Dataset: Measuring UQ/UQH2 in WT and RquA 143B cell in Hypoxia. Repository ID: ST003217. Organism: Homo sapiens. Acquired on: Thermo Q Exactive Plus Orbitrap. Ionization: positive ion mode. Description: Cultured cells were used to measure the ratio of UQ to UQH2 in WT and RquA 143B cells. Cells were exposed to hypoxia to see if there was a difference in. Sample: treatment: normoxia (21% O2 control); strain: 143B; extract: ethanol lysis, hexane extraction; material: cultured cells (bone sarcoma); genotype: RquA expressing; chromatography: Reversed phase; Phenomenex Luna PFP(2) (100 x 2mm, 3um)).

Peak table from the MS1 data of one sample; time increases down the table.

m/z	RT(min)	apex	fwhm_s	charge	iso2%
631.473	4.58	5.5e4	2	-	-
830.709	4.58	4.3e4	2	-	-
643.429	4.58	3.9e4	1	1	-
656.645	4.58	3.3e4	2	1	-
717.530	4.58	3.2e4	2	-	-
658.653	4.58	1.4e5	5	1	-
876.666	4.58	9.5e4	2	-	-
863.692	4.58	7.6e4	2	-	-
618.618	4.58	7.0e4	1	-	-
617.645	4.58	6.8e4	2	-	-
689.615	4.58	4.6e4	2	-	-
617.515	4.58	3.8e4	1	-	-
676.667	4.58	3.8e4	2	-	-
637.549	4.59	4.5e4	2	-	-
892.700	4.59	4.1e4	3	-	-
917.751	4.59	3.5e4	1	-	-
941.711	4.59	3.0e4	2	1	67
641.512	4.59	1.2e5	2	-	-
693.556	4.59	9.7e4	2	-	-
642.507	4.59	5.9e4	2	-	-
602.609	4.59	4.8e4	3	-	-
853.678	4.59	4.2e4	1	-	-
657.487	4.59	4.0e4	2	-	-
916.749	4.59	3.3e4	3	-	-
636.546	4.59	7.8e4	2	-	-
687.580	4.59	6.0e4	1	-	-
619.517	4.59	4.8e4	2	-	-
660.670	4.59	4.7e4	4	-	-
837.702	4.60	1.6e5	1	-	-
667.527	4.60	4.9e4	1	1	-
662.577	4.60	5.6e4	2	-	-
618.634	4.60	4.4e4	1	-	-
679.444	4.61	1.1e5	2	-	-
778.682	4.61	4.0e4	1	-	-
601.561	4.61	7.9e4	1	-	-
623.518	4.61	6.1e4	1	-	-
677.572	4.61	4.9e4	2	-	-
863.675	4.61	3.8e4	2	-	-
688.601	4.61	3.7e4	1	-	-
654.567	4.61	3.4e4	1	-	-
